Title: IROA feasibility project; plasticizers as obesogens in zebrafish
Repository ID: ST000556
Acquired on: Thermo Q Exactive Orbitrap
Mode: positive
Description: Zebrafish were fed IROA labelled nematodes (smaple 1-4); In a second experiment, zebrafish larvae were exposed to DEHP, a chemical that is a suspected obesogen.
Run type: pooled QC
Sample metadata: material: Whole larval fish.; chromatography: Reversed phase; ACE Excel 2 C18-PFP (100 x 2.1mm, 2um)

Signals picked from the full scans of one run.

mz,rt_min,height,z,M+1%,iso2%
148.070,9.11,2.0e5,-,-,-
156.559,9.12,6.4e5,2,14,-
157.086,9.12,2.8e5,1,11,-
152.070,9.12,2.1e5,-,-,-
250.164,9.12,2.1e5,1,13,-
177.073,9.12,5.0e5,2,19,-
165.565,9.12,3.8e5,2,17,-
89.507,9.12,1.7e5,-,-,-
231.123,9.12,1.4e5,1,13,-
173.117,9.13,7.5e5,1,10,-
155.107,9.13,7.5e5,1,10,-
153.091,9.13,2.8e5,1,10,-
246.169,9.13,7.6e5,1,9,-
273.169,9.13,3.1e5,1,12,-
232.155,9.13,2.8e5,-,-,-
137.096,9.14,7.6e5,1,11,-
149.552,9.14,6.8e5,-,-,-
119.086,9.14,5.3e5,1,9,-
165.091,9.14,2.1e5,-,-,-
140.546,9.14,1.9e5,-,-,-
102.532,9.15,2.0e5,-,-,-
89.507,9.15,1.9e5,-,-,-
191.107,9.15,2.5e5,1,11,-
97.991,9.15,1.5e5,-,-,-
329.157,9.16,4.2e5,1,15,-
138.091,9.16,2.4e5,1,11,-
138.554,9.16,2.2e5,-,-,-
175.096,9.16,2.0e5,1,8,-
110.096,9.16,1.5e5,-,-,-
148.052,9.16,1.5e5,-,-,-
202.122,9.16,2.2e5,1,18,-
265.104,9.18,1.5e5,-,-,-
277.093,9.18,4.0e5,1,18,-
213.033,9.18,2.6e5,1,12,-
237.102,9.18,5.0e5,1,19,-
243.122,9.18,1.9e5,-,-,-
111.541,9.19,3.1e5,-,-,-
327.076,9.19,1.9e5,-,-,-
226.038,9.19,1.8e5,-,-,-
89.507,9.19,1.6e5,-,-,-
87.081,9.19,1.4e5,-,-,-
179.069,9.19,1.4e5,-,-,-
317.089,9.19,1.4e5,-,-,-
197.117,9.19,1.0e6,1,11,-
278.196,9.19,1.0e6,1,14,-
79.018,9.19,8.2e5,-,-,-
503.215,9.19,6.2e5,1,18,3
509.233,9.19,5.6e5,1,25,7
264.179,9.19,4.3e5,1,13,-
271.095,9.19,4.2e5,1,17,-
105.091,9.19,3.6e5,-,-,-
312.111,9.19,3.5e5,1,14,-
154.057,9.19,2.4e5,-,-,-
225.112,9.19,2.4e5,-,-,-
145.051,9.19,1.8e5,-,-,-
148.571,9.20,3.8e5,-,-,-
83.049,9.20,2.8e5,-,-,-
164.545,9.20,2.5e5,2,17,-
179.106,9.20,1.4e5,-,-,-
229.143,9.20,1.6e5,-,-,-
242.138,9.21,8.0e5,1,15,-
247.108,9.21,3.5e5,1,15,-
270.169,9.21,1.6e5,-,-,-
258.143,9.21,1.3e5,-,-,-
202.144,9.21,5.4e5,1,10,-
155.106,9.21,4.8e5,-,-,-
284.185,9.21,1.4e5,-,-,-
459.189,9.21,3.5e5,1,19,-
465.207,9.22,5.8e5,-,-,-
213.111,9.22,4.9e5,1,11,-
277.102,9.22,4.4e5,-,-,-
156.062,9.22,1.8e5,-,-,-
201.096,9.22,1.3e5,-,-,-
235.094,9.22,1.1e6,1,13,-
230.138,9.22,4.9e5,1,14,-
283.049,9.22,2.3e5,-,-,-
127.039,9.22,2.0e5,-,-,-
127.112,9.22,1.6e5,1,9,-
269.089,9.22,1.6e5,-,-,-
231.123,9.22,8.4e5,1,11,-
247.093,9.22,5.2e5,1,17,-
284.057,9.22,3.8e5,1,15,-
253.104,9.22,2.7e5,-,-,-
121.101,9.22,2.7e5,-,-,-
177.091,9.22,2.1e5,-,-,-
224.126,9.22,1.5e5,-,-,-
227.058,9.23,2.1e5,-,-,-
293.135,9.23,1.5e5,-,-,-
127.102,9.23,1.3e5,-,-,-
79.054,9.23,2.8e5,-,-,-
625.249,9.23,2.8e5,1,38,-
175.133,9.23,2.6e5,-,-,-
101.096,9.23,1.6e5,-,-,-
213.099,9.23,1.3e5,-,-,-
430.126,9.23,5.4e5,-,-,-
431.136,9.23,4.4e5,1,20,19
443.162,9.23,3.8e5,1,24,-
229.100,9.23,3.8e5,2,22,-
117.070,9.23,2.3e5,-,-,-
80.948,9.23,1.6e5,-,-,-
